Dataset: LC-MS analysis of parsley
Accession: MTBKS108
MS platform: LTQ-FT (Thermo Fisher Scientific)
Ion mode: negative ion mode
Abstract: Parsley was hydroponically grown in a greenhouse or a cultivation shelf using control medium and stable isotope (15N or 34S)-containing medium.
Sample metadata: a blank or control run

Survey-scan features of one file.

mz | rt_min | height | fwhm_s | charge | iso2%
707.5323 | 103.64 | 2.1e3 | 25 | - | -
679.4792 | 103.64 | 1.7e3 | 35 | - | -
718.5897 | 103.64 | 1.5e3 | 21 | - | -
383.2807 | 103.64 | 1.5e3 | 20 | - | -
527.0778 | 103.64 | 1.4e3 | 18 | - | -
1352.0633 | 103.68 | 3.3e3 | 256 | - | -
583.4587 | 103.68 | 3.2e3 | 216 | - | -
574.3267 | 103.68 | 2.9e3 | 63 | - | -
957.1369 | 103.68 | 2.8e3 | 99 | - | -
354.3019 | 103.68 | 2.8e3 | 13 | - | -
470.2618 | 103.68 | 2.8e3 | 149 | - | -
693.5681 | 103.68 | 2.8e3 | 66 | - | -
537.3475 | 103.68 | 2.5e3 | 81 | - | -
597.4739 | 103.68 | 2.4e3 | 31 | - | -
749.4297 | 103.68 | 2.3e3 | 41 | - | -
844.0936 | 103.68 | 2.2e3 | 13 | - | -
744.5132 | 103.72 | 3.0e3 | 30 | - | -
701.5577 | 103.72 | 2.7e3 | 81 | - | -
431.9775 | 103.72 | 2.5e3 | 38 | - | -
273.1348 | 103.72 | 2.4e3 | 31 | - | -
690.5898 | 103.72 | 2.4e3 | 43 | - | -
636.5658 | 103.72 | 2.3e3 | 36 | - | -
653.5004 | 103.72 | 2.1e3 | 18 | - | -
356.4639 | 103.77 | 3.3e3 | 63 | - | -
556.3882 | 103.77 | 3.2e3 | 23 | - | -
469.2848 | 103.77 | 3.2e3 | 71 | - | -
956.8592 | 103.77 | 3.1e3 | 119 | - | -
1144.9292 | 103.77 | 2.3e3 | 18 | - | -
745.5470 | 103.77 | 2.3e3 | 66 | - | -
611.6094 | 103.77 | 2.2e3 | 38 | - | -
447.2242 | 103.77 | 2.1e3 | 71 | - | -
313.2388 | 103.81 | 2.5e3 | 13 | - | -
719.6564 | 103.81 | 2.5e3 | 104 | - | -
315.1454 | 103.81 | 2.1e3 | 89 | - | -
705.5832 | 103.81 | 2.0e3 | 28 | - | -
625.5057 | 103.81 | 1.7e3 | 18 | - | -
761.7024 | 103.81 | 1.7e3 | 18 | - | -
502.2905 | 103.85 | 3.1e3 | 28 | - | -
409.2755 | 103.85 | 2.9e3 | 13 | - | -
705.4501 | 103.85 | 2.8e3 | 48 | - | -
541.2499 | 103.85 | 2.5e3 | 61 | - | -
515.3000 | 103.85 | 2.0e3 | 53 | - | -
453.2649 | 103.85 | 1.8e3 | 21 | - | -
442.0203 | 103.90 | 3.3e3 | 36 | - | -
517.5970 | 103.90 | 2.5e3 | 21 | - | -
356.4676 | 103.90 | 2.4e3 | 16 | - | -
464.2771 | 103.90 | 2.3e3 | 31 | - | -
395.3173 | 103.90 | 2.0e3 | 43 | - | -
259.1192 | 103.90 | 1.9e3 | 43 | - | -
593.4794 | 103.90 | 1.7e3 | 41 | - | -
1000.8306 | 103.95 | 3.1e3 | 139 | - | -
465.2345 | 103.95 | 2.5e3 | 31 | - | -
449.9447 | 103.95 | 2.3e3 | 36 | - | -
958.9591 | 103.95 | 2.2e3 | 26 | - | -
559.8914 | 103.95 | 1.9e3 | 21 | - | -
565.4480 | 103.99 | 3.1e3 | 169 | - | -
623.5624 | 103.99 | 2.9e3 | 116 | - | -
485.2836 | 103.99 | 2.8e3 | 55 | - | -
717.5868 | 103.99 | 2.8e3 | 171 | - | -
511.4378 | 103.99 | 2.7e3 | 63 | - | -
665.5731 | 103.99 | 2.0e3 | 46 | - | -
439.3438 | 103.99 | 1.9e3 | 40 | - | -
637.5786 | 103.99 | 1.8e3 | 35 | - | -
329.1611 | 103.99 | 1.5e3 | 56 | - | -
677.5223 | 103.99 | 1.5e3 | 21 | - | -
876.9534 | 104.03 | 2.9e3 | 31 | - | -
537.2922 | 104.03 | 2.3e3 | 20 | - | -
719.6195 | 104.03 | 2.3e3 | 26 | - | -
287.1141 | 104.03 | 2.1e3 | 53 | - | -
607.5314 | 104.03 | 2.1e3 | 13 | - | -
678.6137 | 104.03 | 1.8e3 | 48 | - | -
693.6042 | 104.07 | 3.0e3 | 144 | - | -
763.6824 | 104.07 | 2.9e3 | 81 | - | -
971.8329 | 104.07 | 2.8e3 | 104 | - | -
520.0908 | 104.07 | 2.6e3 | 194 | - | -
473.2400 | 104.07 | 1.7e3 | 23 | - | -
569.4065 | 104.07 | 1.7e3 | 20 | - | -
533.3890 | 104.11 | 2.9e3 | 89 | - | -
561.6381 | 104.11 | 2.8e3 | 89 | - | -
527.3959 | 104.11 | 2.4e3 | 71 | - | -
591.5727 | 104.11 | 2.2e3 | 28 | - | -
1059.8315 | 104.11 | 1.8e3 | 43 | - | -
763.5913 | 104.15 | 3.3e3 | 46 | 1 | -
409.2757 | 104.15 | 3.2e3 | 30 | - | -
459.3700 | 104.15 | 2.5e3 | 81 | - | -
551.3454 | 104.15 | 2.2e3 | 38 | - | -
381.0505 | 104.15 | 2.1e3 | 30 | - | -
415.2339 | 104.15 | 1.7e3 | 20 | - | -
605.5521 | 104.15 | 1.6e3 | 41 | - | -
690.5884 | 104.20 | 2.9e3 | 20 | - | -
721.6351 | 104.20 | 2.7e3 | 124 | - | -
483.3694 | 104.20 | 2.5e3 | 20 | - | -
1111.7739 | 104.20 | 2.4e3 | 30 | - | -
595.2974 | 104.20 | 2.0e3 | 15 | - | -
381.0389 | 104.20 | 2.0e3 | 15 | - | -
699.5606 | 104.20 | 1.9e3 | 33 | - | -
945.9438 | 104.20 | 1.9e3 | 25 | - | -
1144.9301 | 104.20 | 1.9e3 | 25 | - | -
521.2619 | 104.20 | 1.5e3 | 15 | - | -
403.1978 | 104.24 | 2.8e3 | 36 | - | -
613.3966 | 104.24 | 2.3e3 | 40 | - | -
451.3800 | 104.24 | 2.0e3 | 18 | - | -
793.6560 | 104.24 | 1.9e3 | 28 | - | -
653.5013 | 104.24 | 1.8e3 | 20 | - | -
423.3852 | 104.24 | 1.8e3 | 25 | - | -
748.5474 | 104.28 | 2.5e3 | 66 | - | -
711.5056 | 104.28 | 2.3e3 | 48 | - | -
595.4946 | 104.28 | 2.2e3 | 81 | - | -
976.9491 | 104.28 | 2.2e3 | 20 | - | -
647.3428 | 104.28 | 1.7e3 | 20 | - | -
757.5231 | 104.32 | 3.2e3 | 76 | - | -
526.1802 | 104.32 | 3.0e3 | 20 | - | -
756.5302 | 104.32 | 3.0e3 | 169 | - | -
758.5013 | 104.32 | 2.5e3 | 25 | - | -
356.4611 | 104.32 | 2.3e3 | 18 | - | -
641.5004 | 104.32 | 2.1e3 | 28 | - | -
753.5459 | 104.32 | 2.1e3 | 20 | - | -
691.6611 | 104.32 | 2.1e3 | 38 | - | -
448.5422 | 104.32 | 1.9e3 | 25 | - | -
687.5429 | 104.36 | 2.5e3 | 48 | - | -
441.2637 | 104.36 | 2.1e3 | 43 | - | -
697.4901 | 104.36 | 1.8e3 | 28 | - | -
625.5059 | 104.41 | 2.4e3 | 43 | - | -
579.3030 | 104.41 | 2.3e3 | 58 | - | -
391.1978 | 104.41 | 2.1e3 | 40 | - | -
523.4017 | 104.41 | 2.1e3 | 40 | - | -
453.2348 | 104.41 | 2.0e3 | 43 | - | -
844.0940 | 104.41 | 1.9e3 | 20 | - | -
245.1034 | 104.45 | 2.6e3 | 40 | - | -
493.3904 | 104.45 | 2.5e3 | 60 | - | -
777.6615 | 104.45 | 1.8e3 | 28 | - | -
1000.8138 | 104.45 | 1.6e3 | 15 | - | -
745.9575 | 104.49 | 3.0e3 | 79 | - | -
497.4216 | 104.49 | 2.9e3 | 149 | - | -
535.4374 | 104.49 | 2.6e3 | 53 | - | -
485.3489 | 104.49 | 2.3e3 | 23 | - | -
960.9692 | 104.49 | 2.3e3 | 18 | - | -
679.5889 | 104.49 | 2.1e3 | 50 | - | -
623.4903 | 104.49 | 2.0e3 | 43 | - | -
330.9802 | 104.49 | 1.8e3 | 28 | - | -
1071.7929 | 104.53 | 1.8e3 | 40 | - | -
676.9665 | 104.57 | 2.9e3 | 40 | - | -
381.0605 | 104.57 | 2.7e3 | 15 | - | -
707.6563 | 104.57 | 2.4e3 | 43 | - | -
582.5191 | 104.57 | 2.4e3 | 69 | - | -
594.9638 | 104.57 | 2.3e3 | 40 | - | -
995.9422 | 104.57 | 2.1e3 | 56 | - | -
465.2355 | 104.57 | 2.1e3 | 40 | - | -
697.5261 | 104.57 | 1.9e3 | 23 | - | -
407.1923 | 104.57 | 1.8e3 | 40 | - | -
564.2805 | 104.57 | 1.7e3 | 23 | - | -
451.2920 | 104.57 | 1.6e3 | 28 | - | -
505.2662 | 104.62 | 2.4e3 | 53 | - | -
287.1139 | 104.62 | 1.8e3 | 23 | - | -
607.5317 | 104.62 | 1.6e3 | 15 | - | -
655.4795 | 104.66 | 2.5e3 | 25 | - | -
623.4529 | 104.66 | 2.0e3 | 28 | - | -
637.5425 | 104.66 | 1.7e3 | 23 | - | -
427.3434 | 104.66 | 1.6e3 | 23 | - | -
581.4073 | 104.66 | 1.5e3 | 25 | - | -
651.5205 | 104.66 | 1.5e3 | 25 | - | -
442.0350 | 104.70 | 3.2e3 | 25 | - | -
583.3535 | 104.70 | 2.8e3 | 25 | - | -
684.4694 | 104.70 | 2.8e3 | 74 | - | -
579.4997 | 104.70 | 2.6e3 | 23 | - | -
527.4329 | 104.70 | 2.3e3 | 35 | - | -
356.4845 | 104.70 | 2.2e3 | 23 | - | -
477.3591 | 104.70 | 1.8e3 | 28 | - | -
737.6303 | 104.70 | 1.5e3 | 23 | - | -
876.9540 | 104.74 | 2.6e3 | 25 | - | -
609.5107 | 104.74 | 2.5e3 | 121 | - | -
641.4650 | 104.74 | 2.2e3 | 20 | - | -
521.3340 | 104.74 | 2.2e3 | 25 | - | -
1353.0665 | 104.74 | 2.2e3 | 86 | - | -
735.6149 | 104.74 | 2.1e3 | 13 | - | -
441.2815 | 104.74 | 1.8e3 | 48 | - | -
580.5403 | 104.74 | 1.8e3 | 18 | - | -
623.3290 | 104.74 | 1.8e3 | 15 | - | -
621.4743 | 104.74 | 1.7e3 | 18 | - | -
409.2962 | 104.78 | 2.9e3 | 23 | - | -
595.5314 | 104.78 | 2.8e3 | 89 | - | -
782.5467 | 104.78 | 2.8e3 | 28 | - | -
479.4112 | 104.78 | 2.6e3 | 20 | - | -
563.5054 | 104.78 | 2.6e3 | 53 | - | -
381.0646 | 104.78 | 2.4e3 | 25 | - | -
537.3494 | 104.78 | 2.4e3 | 18 | - | -
497.3858 | 104.78 | 1.9e3 | 23 | - | -
520.2161 | 104.83 | 2.2e3 | 26 | - | -
383.1899 | 104.83 | 2.1e3 | 18 | - | -
607.4587 | 104.83 | 2.0e3 | 15 | - | -
461.2951 | 104.83 | 1.4e3 | 18 | - | -
553.4842 | 104.83 | 1.3e3 | 13 | - | -
1003.8685 | 104.87 | 3.2e3 | 116 | - | -
611.4900 | 104.87 | 3.0e3 | 71 | - | -
681.4946 | 104.87 | 2.4e3 | 64 | - | -
555.4636 | 104.87 | 2.2e3 | 18 | - | -
695.5836 | 104.87 | 2.0e3 | 40 | - | -
587.3231 | 104.87 | 1.5e3 | 15 | - | -
653.5009 | 104.91 | 3.0e3 | 23 | - | -
763.5918 | 104.91 | 2.5e3 | 15 | - | -
